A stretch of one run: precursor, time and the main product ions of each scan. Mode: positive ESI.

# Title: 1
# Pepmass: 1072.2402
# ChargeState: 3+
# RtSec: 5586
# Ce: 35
1054.517[100]
794.598[59]
1053.436[54]
496.537[53]
923.360[41]
1260.149[39]
609.555[37]
973.943[34]
785.327[31]
662.758[31]
915.765[29]
667.579[29]
854.845[29]
584.616[29]
593.437[28]
860.896[26]
776.631[26]
869.655[25]
960.523[23]
983.040[23]
671.343[21]
1008.318[19]
1039.765[18]
769.519[18]
841.484[18]
846.611[18]
944.638[18]
1848.961[18]

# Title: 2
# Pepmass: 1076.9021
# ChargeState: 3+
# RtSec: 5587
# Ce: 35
665.407[100]
1060.165[92]
1015.398[63]
1371.676[54]
1370.549[47]
1058.830[46]
681.510[37]
960.800[36]
533.494[35]
1044.801[35]
686.228[34]
607.114[32]
633.760[31]
1477.282[29]
583.962[29]
982.759[26]
931.408[25]
1029.536[24]
559.538[24]
867.332[21]
851.482[21]
458.354[19]
683.250[18]
987.424[17]
946.476[17]
609.776[17]
948.819[16]
1042.008[16]

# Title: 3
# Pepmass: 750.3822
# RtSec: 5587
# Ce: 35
588.473[100]
570.442[23]
732.451[5]
705.631[5]

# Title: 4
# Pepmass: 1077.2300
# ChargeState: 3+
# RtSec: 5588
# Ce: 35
962.565[100]
799.784[97]
888.508[71]
650.300[62]
570.438[54]
543.329[51]
1130.104[45]
535.427[44]
1045.886[44]
1013.718[39]
935.557[38]
942.778[35]
954.447[35]
1061.199[34]
925.514[33]
773.994[33]
994.651[33]
798.550[32]
1059.882[32]
861.991[30]
933.859[28]
824.839[27]
912.604[25]
1031.238[24]
916.865[24]
523.751[23]
728.558[22]
902.490[21]

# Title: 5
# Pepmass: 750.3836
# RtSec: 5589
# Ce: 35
588.363[100]
570.420[21]
732.637[6]
731.565[5]
705.580[4]

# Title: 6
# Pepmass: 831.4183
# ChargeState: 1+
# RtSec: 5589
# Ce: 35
812.514[100]
813.458[48]
731.410[25]
666.535[24]
648.276[22]
507.523[21]
786.612[19]
537.282[15]
563.271[13]
667.498[13]
519.439[13]
795.385[13]
533.337[13]
581.189[12]
744.472[12]
605.638[12]
745.420[11]
663.574[11]
785.027[11]
778.915[10]
301.046[10]
546.302[9]
337.195[9]
623.289[9]
517.549[9]
500.337[9]
540.522[9]
759.287[8]

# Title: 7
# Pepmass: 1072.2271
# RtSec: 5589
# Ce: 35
1053.751[100]
917.284[67]
731.452[59]
1025.826[48]
1006.682[46]
1036.630[40]
939.475[40]
697.694[38]
400.166[33]
761.953[31]
1044.554[30]
719.657[27]
942.786[27]
775.576[24]
905.900[24]
783.818[23]
418.454[22]
626.807[21]
874.447[20]
635.611[19]
512.596[18]
829.896[17]
938.065[17]
736.050[16]
589.138[15]
593.590[15]
639.666[15]
955.671[15]

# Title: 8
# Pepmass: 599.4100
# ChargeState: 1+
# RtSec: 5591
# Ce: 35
507.424[100]
581.638[82]
221.112[38]
580.934[28]
525.199[19]
563.577[16]
377.235[14]
281.273[10]
365.266[10]
527.505[10]
209.215[8]
391.395[8]
541.337[7]
443.680[7]
427.489[7]
207.236[7]
419.365[7]
415.440[7]
349.181[7]
203.137[6]
233.050[6]
553.487[6]
441.330[6]
299.283[6]
373.291[6]
341.370[6]
285.260[6]
417.362[5]

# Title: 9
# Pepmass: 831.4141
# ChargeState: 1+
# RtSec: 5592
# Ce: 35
813.550[100]
812.400[73]
666.535[55]
785.168[41]
745.440[38]
581.309[37]
794.880[32]
539.476[28]
786.142[28]
741.370[24]
772.931[24]
648.624[21]
553.160[19]
723.478[19]
686.218[18]
769.424[17]
653.226[16]
684.567[16]
617.077[15]
509.346[15]
701.166[15]
787.089[15]
667.607[14]
715.785[14]
501.334[14]
538.763[13]
679.506[12]
717.333[12]

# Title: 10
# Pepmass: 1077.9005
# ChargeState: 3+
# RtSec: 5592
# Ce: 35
1059.947[100]
1003.878[43]
1041.919[31]
593.876[28]
579.426[28]
850.449[22]
482.496[22]
441.422[21]
763.553[21]
1095.851[21]
985.739[21]
528.405[19]
525.693[18]
633.440[18]
1937.367[17]
765.079[17]
809.768[17]
790.253[16]
682.065[16]
795.894[16]
875.605[16]
1021.890[15]
1055.484[14]
1045.874[13]
1407.161[13]
705.302[13]
1031.934[13]
789.318[12]

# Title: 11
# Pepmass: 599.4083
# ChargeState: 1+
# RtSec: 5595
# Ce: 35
507.406[100]
581.509[85]
221.107[25]
580.782[24]
391.169[17]
563.544[14]
441.360[12]
281.272[10]
299.273[9]
427.409[9]
419.261[7]
525.533[7]
364.218[6]
261.208[6]
377.236[6]
425.390[6]
203.153[6]
237.197[6]
553.224[6]
543.440[5]
423.277[5]
365.290[5]
555.389[5]
582.522[5]
431.008[5]
526.792[5]
545.545[5]
233.251[5]

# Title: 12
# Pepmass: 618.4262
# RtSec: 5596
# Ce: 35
599.495[100]
600.475[93]
601.387[61]
525.256[47]
582.452[42]
581.516[25]
572.288[22]
225.066[22]
352.990[17]
307.133[16]
197.028[15]
559.444[15]
233.053[14]
419.250[14]
427.514[13]
375.379[13]
383.452[13]
567.398[12]
247.284[12]
255.254[12]
237.215[11]
222.132[11]
515.431[11]
410.385[11]
543.637[11]
430.727[11]
508.420[10]
574.773[10]

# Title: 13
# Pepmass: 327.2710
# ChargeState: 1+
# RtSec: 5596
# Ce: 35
310.267[100]
309.214[64]
282.292[7]
128.960[6]
249.111[6]
228.095[6]
227.045[5]
155.091[5]
143.041[5]
250.277[5]
214.184[5]
292.242[4]
140.947[4]

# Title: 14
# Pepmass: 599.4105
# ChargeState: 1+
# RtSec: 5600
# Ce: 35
581.433[100]
507.392[85]
221.097[34]
580.602[28]
563.360[21]
391.359[17]
208.939[11]
281.252[10]
203.128[9]
233.126[9]
525.183[9]
377.202[8]
541.589[7]
415.362[7]
419.458[7]
355.306[7]
506.743[7]
489.397[7]
247.200[7]
441.229[6]
261.227[6]
207.113[6]
427.141[6]
273.174[6]
553.323[5]
453.306[5]
299.297[5]
285.196[5]

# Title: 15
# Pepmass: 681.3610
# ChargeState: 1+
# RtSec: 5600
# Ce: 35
301.107[100]
549.159[48]
662.502[13]
663.671[10]
509.345[9]
462.883[6]
645.539[6]
286.143[5]
595.318[5]

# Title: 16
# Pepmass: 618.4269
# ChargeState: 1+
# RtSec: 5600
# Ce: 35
599.459[100]
600.570[58]
601.474[41]
525.430[25]
582.141[22]
419.389[21]
582.760[20]
307.063[16]
225.255[14]
573.479[12]
221.231[12]
562.379[12]
571.520[11]
255.156[10]
287.193[9]
301.310[9]
319.279[9]
477.290[9]
395.237[9]
339.399[9]
322.902[9]
432.203[8]
377.346[8]
567.565[8]
391.441[7]
431.223[7]
561.200[7]
541.936[7]

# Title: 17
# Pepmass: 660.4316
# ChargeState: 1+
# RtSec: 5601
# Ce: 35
642.329[100]
617.266[61]
643.357[52]
519.525[35]
624.804[33]
601.461[27]
452.473[23]
611.305[22]
607.573[19]
600.355[18]
631.841[18]
490.476[14]
382.182[14]
584.717[14]
518.574[13]
559.932[13]
408.205[13]
480.917[12]
350.393[12]
423.827[12]
562.784[12]
463.526[11]
568.495[11]
420.437[11]
292.266[11]
553.183[11]
613.836[11]
544.385[11]

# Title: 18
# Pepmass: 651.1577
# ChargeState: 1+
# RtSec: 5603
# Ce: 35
271.068[100]
519.172[62]
565.132[7]
433.089[6]
475.181[4]

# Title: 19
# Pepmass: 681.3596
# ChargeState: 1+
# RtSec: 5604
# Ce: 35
301.107[100]
549.123[50]
662.590[17]
663.508[16]
286.095[12]
622.498[8]
621.428[7]
429.281[6]
509.326[6]
463.389[6]
620.603[4]
425.378[4]
323.211[4]

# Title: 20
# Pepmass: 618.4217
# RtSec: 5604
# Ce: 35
599.540[100]
600.467[59]
601.324[42]
582.016[28]
525.521[25]
431.456[21]
419.332[20]
221.184[17]
582.751[17]
335.396[14]
209.089[13]
445.424[12]
572.357[12]
409.286[11]
225.275[11]
383.240[11]
557.415[10]
260.979[10]
427.448[10]
375.322[10]
233.214[10]
274.266[9]
490.482[9]
395.350[9]
249.217[9]
562.435[9]
271.336[9]
315.313[8]

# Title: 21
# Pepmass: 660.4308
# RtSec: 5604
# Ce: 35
642.517[100]
519.483[45]
601.668[33]
501.404[22]
526.240[22]
347.079[18]
449.274[15]
617.549[15]
641.259[13]
306.092[13]
433.276[12]
561.071[11]
400.695[10]
614.660[10]
463.701[9]
398.716[9]
610.444[9]
507.169[9]
600.479[8]
460.307[8]
454.344[8]
462.029[8]
504.542[8]
554.536[8]
560.464[8]
549.227[7]
619.266[7]
589.526[7]

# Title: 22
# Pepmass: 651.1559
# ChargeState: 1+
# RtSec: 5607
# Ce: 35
271.045[100]
519.144[60]
565.151[5]
433.115[5]
633.493[4]

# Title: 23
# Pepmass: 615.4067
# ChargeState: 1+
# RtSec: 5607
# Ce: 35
599.477[100]
598.455[26]
581.479[18]
525.442[17]
307.264[14]
431.487[11]
571.032[11]
430.845[10]
559.526[9]
507.673[8]
260.938[7]
395.460[7]
524.361[7]
353.045[7]
221.042[7]
389.447[6]
445.524[6]
225.072[6]
391.371[6]
373.310[6]
561.334[6]
263.241[6]
584.987[5]
365.424[5]
339.367[5]
461.358[5]
427.375[5]
233.143[5]

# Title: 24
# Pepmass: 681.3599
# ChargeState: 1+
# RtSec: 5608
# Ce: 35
301.115[100]
549.243[56]
595.282[16]
621.415[13]
662.775[13]
286.152[11]
509.274[11]
663.552[10]
463.141[7]
623.369[5]
531.643[5]

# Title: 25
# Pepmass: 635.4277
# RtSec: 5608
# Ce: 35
617.449[100]
616.479[99]
599.419[24]
589.430[19]
493.390[19]
442.959[16]
208.859[14]
612.124[14]
311.157[13]
221.166[13]
415.374[12]
577.492[11]
315.297[11]
313.336[11]
618.332[11]
377.402[11]
423.420[10]
575.682[9]
542.381[9]
606.492[9]
555.436[9]
559.015[9]
585.451[9]
462.517[8]
385.102[8]
591.457[8]
529.819[8]
494.652[7]

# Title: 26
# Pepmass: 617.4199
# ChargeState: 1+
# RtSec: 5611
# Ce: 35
599.558[100]
431.334[29]
598.484[25]
581.587[16]
307.137[13]
391.257[10]
559.552[10]
221.182[9]
287.154[8]
395.315[7]
409.273[7]
313.344[7]
225.151[7]
427.351[7]
573.078[7]
525.526[6]
209.138[6]
524.594[6]
541.496[6]
523.370[5]
561.369[5]
353.096[5]
558.407[5]
223.235[5]
575.493[4]
237.207[4]
585.332[4]
571.379[4]

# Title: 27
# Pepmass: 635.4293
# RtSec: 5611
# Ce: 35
617.439[100]
616.545[96]
598.394[30]
599.496[28]
575.432[18]
382.293[17]
430.251[16]
327.240[14]
554.309[12]
603.151[12]
469.220[11]
618.508[11]
537.502[11]
581.597[10]
501.471[10]
285.132[10]
447.516[9]
230.159[9]
493.296[8]
576.724[8]
589.543[8]
533.342[8]
559.397[8]
412.813[8]
591.393[8]
277.308[7]
265.192[7]
461.513[7]

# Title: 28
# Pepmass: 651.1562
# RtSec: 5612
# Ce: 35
271.028[100]
519.181[64]
565.168[5]
433.160[5]
475.186[4]

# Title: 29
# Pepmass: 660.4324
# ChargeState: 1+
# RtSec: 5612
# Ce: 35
642.645[100]
601.493[80]
519.592[54]
641.417[34]
602.557[32]
463.175[22]
509.558[21]
495.363[18]
625.253[17]
566.509[17]
433.296[14]
568.509[12]
643.399[11]
553.696[10]
300.146[10]
508.478[10]
351.291[9]
480.424[8]
348.332[8]
630.358[7]
337.200[7]
554.507[7]
587.358[7]
593.555[7]
530.011[6]
578.826[6]
609.199[6]
556.398[6]

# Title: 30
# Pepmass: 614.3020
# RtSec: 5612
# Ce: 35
595.441[100]
596.567[73]
597.239[28]
553.313[24]
577.727[21]
359.266[13]
567.713[12]
325.242[12]
523.503[12]
462.763[12]
283.307[11]
396.436[10]
578.723[10]
315.210[9]
571.333[9]
375.287[8]
525.268[8]
430.475[8]
585.848[8]
514.275[8]
406.364[8]
465.504[8]
503.346[8]
377.458[7]
317.194[7]
584.629[7]
568.366[7]
390.076[7]

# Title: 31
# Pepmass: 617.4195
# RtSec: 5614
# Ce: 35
599.616[100]
598.507[24]
581.593[19]
559.517[11]
307.172[11]
221.156[9]
525.385[8]
391.304[6]
275.091[6]
377.161[5]
430.890[5]
263.270[5]
523.505[5]
499.529[5]
524.502[5]
580.457[4]
335.319[4]
543.251[4]
349.240[4]
371.309[4]

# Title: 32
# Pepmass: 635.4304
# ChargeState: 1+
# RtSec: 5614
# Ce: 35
617.497[100]
616.499[75]
589.306[16]
575.359[10]
221.113[10]
598.750[10]
599.633[10]
361.978[9]
517.314[7]
237.182[7]
401.486[7]
363.336[7]
365.206[7]
447.192[7]
493.359[7]
501.269[6]
533.252[6]
445.271[6]
369.205[6]
463.147[6]
590.625[6]
515.439[6]
591.454[6]
603.380[6]
550.539[6]
571.603[5]
454.307[5]
196.150[5]

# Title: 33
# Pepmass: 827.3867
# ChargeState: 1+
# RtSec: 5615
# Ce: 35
271.090[100]
695.281[62]
809.746[4]

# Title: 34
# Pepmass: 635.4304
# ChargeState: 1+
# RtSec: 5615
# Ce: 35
617.663[100]
618.737[33]
590.992[20]
600.385[11]
619.704[11]
367.258[10]
309.975[9]
489.452[9]
464.381[9]
561.211[9]
577.266[9]
486.372[8]
604.355[8]
565.343[8]
580.744[8]
576.427[7]
277.284[7]
403.323[7]
495.341[7]
563.380[7]
599.225[7]
521.225[7]
463.311[6]
467.406[6]
478.851[6]
589.426[6]
431.484[6]
553.561[6]

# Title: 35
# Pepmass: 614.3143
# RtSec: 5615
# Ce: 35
595.436[100]
596.460[90]
597.373[37]
567.566[24]
227.146[21]
441.328[19]
523.168[15]
578.759[14]
539.553[13]
459.483[13]
474.332[11]
495.398[10]
568.439[10]
241.268[10]
555.467[9]
259.223[9]
396.305[8]
363.121[8]
559.997[8]
239.018[8]
484.461[8]
353.316[8]
577.258[8]
325.257[7]
509.052[7]
375.277[7]
331.239[7]
357.126[7]

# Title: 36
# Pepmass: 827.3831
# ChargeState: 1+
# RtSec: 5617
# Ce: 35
271.029[100]
695.416[64]
677.262[7]
664.356[6]
808.748[4]

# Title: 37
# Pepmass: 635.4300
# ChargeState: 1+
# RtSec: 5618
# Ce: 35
617.464[100]
618.440[81]
576.568[25]
577.565[23]
575.331[23]
619.319[22]
393.450[16]
504.061[16]
589.688[15]
599.468[13]
591.313[13]
478.971[12]
560.705[12]
307.125[11]
601.347[11]
579.507[11]
619.949[11]
287.212[10]
530.328[10]
506.357[10]
467.504[9]
371.107[9]
523.851[9]
485.275[9]
600.261[8]
455.283[8]
385.301[8]
414.449[8]

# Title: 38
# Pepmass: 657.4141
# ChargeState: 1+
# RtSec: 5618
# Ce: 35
599.448[100]
565.545[22]
551.385[16]
639.467[10]
493.433[8]
507.359[7]
598.781[6]
459.319[4]

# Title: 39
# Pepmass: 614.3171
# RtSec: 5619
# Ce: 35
595.395[100]
596.404[55]
597.486[28]
227.179[22]
521.619[21]
553.534[16]
567.605[13]
555.431[11]
582.504[11]
195.061[10]
577.569[10]
568.863[9]
515.693[9]
415.225[9]
270.948[8]
569.691[8]
604.768[8]
579.341[8]
564.345[7]
571.178[7]
297.366[7]
463.544[7]
464.278[7]
352.397[7]
540.747[6]
387.183[6]
575.589[6]
490.983[6]

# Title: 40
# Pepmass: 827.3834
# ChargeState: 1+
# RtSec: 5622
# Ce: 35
271.082[100]
695.387[60]
664.317[8]
677.482[4]

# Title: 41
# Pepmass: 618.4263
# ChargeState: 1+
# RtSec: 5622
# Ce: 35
600.509[100]
582.489[68]
601.573[38]
225.037[20]
490.570[20]
221.278[19]
233.191[17]
414.408[16]
583.578[16]
255.190[14]
432.454[13]
259.233[13]
564.413[13]
207.076[12]
360.348[12]
567.457[12]
271.331[11]
285.207[11]
489.901[11]
299.299[10]
399.305[10]
275.222[10]
322.284[9]
257.210[9]
365.318[9]
439.223[8]
396.090[8]
213.122[8]

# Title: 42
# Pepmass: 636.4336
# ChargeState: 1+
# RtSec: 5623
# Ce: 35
617.555[100]
618.615[44]
599.491[26]
577.451[21]
591.392[13]
576.601[12]
405.440[11]
505.407[11]
589.353[11]
437.361[10]
361.396[10]
313.330[9]
546.352[9]
619.552[8]
561.413[8]
607.977[8]
580.442[8]
346.209[8]
391.186[7]
600.370[7]
463.447[7]
509.421[7]
374.224[6]
563.229[6]
590.392[6]
376.940[6]
525.467[6]
535.386[6]

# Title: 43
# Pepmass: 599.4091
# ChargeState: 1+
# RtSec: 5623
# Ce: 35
581.553[100]
507.401[84]
221.130[48]
580.892[40]
391.225[28]
431.404[27]
419.344[17]
563.595[17]
365.410[15]
377.235[15]
541.499[15]
287.224[14]
233.037[12]
209.190[12]
373.358[11]
313.325[11]
299.301[11]
499.490[11]
525.389[10]
441.460[10]
317.192[9]
515.449[9]
493.335[9]
413.491[9]
359.372[9]
247.177[9]
203.144[9]
235.256[8]

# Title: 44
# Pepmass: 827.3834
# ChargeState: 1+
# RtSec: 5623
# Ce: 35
271.048[100]
695.318[58]
696.369[20]
272.077[11]
677.433[5]
313.215[4]

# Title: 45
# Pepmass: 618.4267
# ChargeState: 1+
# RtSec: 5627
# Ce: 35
599.462[100]
600.544[81]
582.521[53]
431.359[23]
221.206[22]
490.471[18]
225.119[17]
414.472[16]
233.257[16]
383.337[16]
365.266[15]
581.616[13]
255.223[13]
263.237[13]
364.414[11]
181.047[11]
285.251[10]
567.350[10]
429.228[10]
211.089[10]
559.485[10]
275.305[10]
209.214[9]
289.274[9]
377.445[9]
355.382[9]
197.176[9]
432.333[8]

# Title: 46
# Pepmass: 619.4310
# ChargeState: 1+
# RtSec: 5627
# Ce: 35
582.434[100]
600.380[94]
255.191[27]
414.396[26]
383.387[25]
225.005[24]
601.490[22]
221.156[21]
490.382[21]
233.174[20]
567.419[18]
564.493[15]
261.150[15]
365.315[14]
285.201[14]
237.161[14]
432.436[14]
399.383[14]
337.298[13]
583.540[12]
271.162[12]
197.181[12]
476.484[11]
270.193[11]
209.061[11]
299.332[10]
313.232[10]
245.244[10]

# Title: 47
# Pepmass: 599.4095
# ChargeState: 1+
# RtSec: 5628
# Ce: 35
581.455[100]
507.487[64]
221.084[32]
391.371[20]
580.616[18]
299.373[13]
431.359[13]
563.545[12]
377.362[12]
543.446[11]
499.372[11]
419.377[10]
541.512[9]
365.220[9]
525.430[9]
413.341[8]
261.252[8]
211.233[7]
247.121[7]
287.267[7]
351.393[7]
233.218[7]
251.145[7]
364.434[7]
235.168[6]
291.337[6]
553.372[6]
285.180[6]

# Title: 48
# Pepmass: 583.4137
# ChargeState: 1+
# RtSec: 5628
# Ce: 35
565.543[100]
491.540[23]
375.399[12]
509.493[12]
564.585[11]
547.516[10]
221.118[9]
343.206[8]
525.535[7]
283.338[7]
415.512[7]
403.418[7]
483.506[6]
357.263[6]
233.239[6]
365.257[6]
301.343[5]
485.291[5]
261.197[5]
207.093[5]
247.103[5]
275.319[5]
359.337[5]
499.456[5]
419.350[5]
251.104[5]
223.123[4]
411.394[4]

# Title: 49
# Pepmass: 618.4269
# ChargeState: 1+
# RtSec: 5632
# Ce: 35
599.573[100]
582.542[77]
600.511[53]
431.448[23]
233.154[19]
365.413[19]
581.606[18]
225.077[18]
221.128[18]
490.477[17]
285.207[16]
255.302[16]
414.375[15]
207.120[13]
567.493[11]
261.224[11]
299.228[11]
383.332[11]
273.186[10]
237.217[10]
432.310[10]
209.114[9]
271.154[9]
275.290[9]
263.255[8]
287.270[8]
322.207[8]
247.140[8]

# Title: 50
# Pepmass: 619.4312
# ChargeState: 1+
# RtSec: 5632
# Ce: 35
582.420[100]
600.428[79]
233.125[29]
490.400[28]
383.245[27]
255.180[26]
414.266[25]
221.139[20]
225.076[19]
285.279[14]
337.320[13]
549.485[12]
271.319[12]
207.203[12]
601.425[11]
564.477[11]
583.540[11]
289.328[10]
273.245[10]
432.312[10]
287.170[10]
429.388[10]
197.181[10]
223.132[10]
475.490[10]
360.426[10]
181.068[10]
347.260[10]

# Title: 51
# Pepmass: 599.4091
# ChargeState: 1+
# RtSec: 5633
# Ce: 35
581.476[100]
507.526[63]
221.083[36]
580.693[29]
541.432[20]
563.426[15]
233.222[15]
391.334[14]
377.434[12]
299.307[11]
431.467[10]
287.315[10]
543.323[9]
209.090[9]
419.390[9]
247.252[8]
373.355[8]
207.019[8]
387.335[8]
211.257[8]
365.323[8]
441.508[7]
499.439[7]
203.147[7]
275.278[7]
363.186[7]
525.309[7]
281.249[7]

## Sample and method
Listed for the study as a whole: Petroselinum crispum, blank sample
MS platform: LTQ-FT (Thermo Fisher Scientific)
Run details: organism: Petroselinum crispum; treatment: cultivation shelf grown; tissue: shoot
Project: LC-MS analysis of parsley
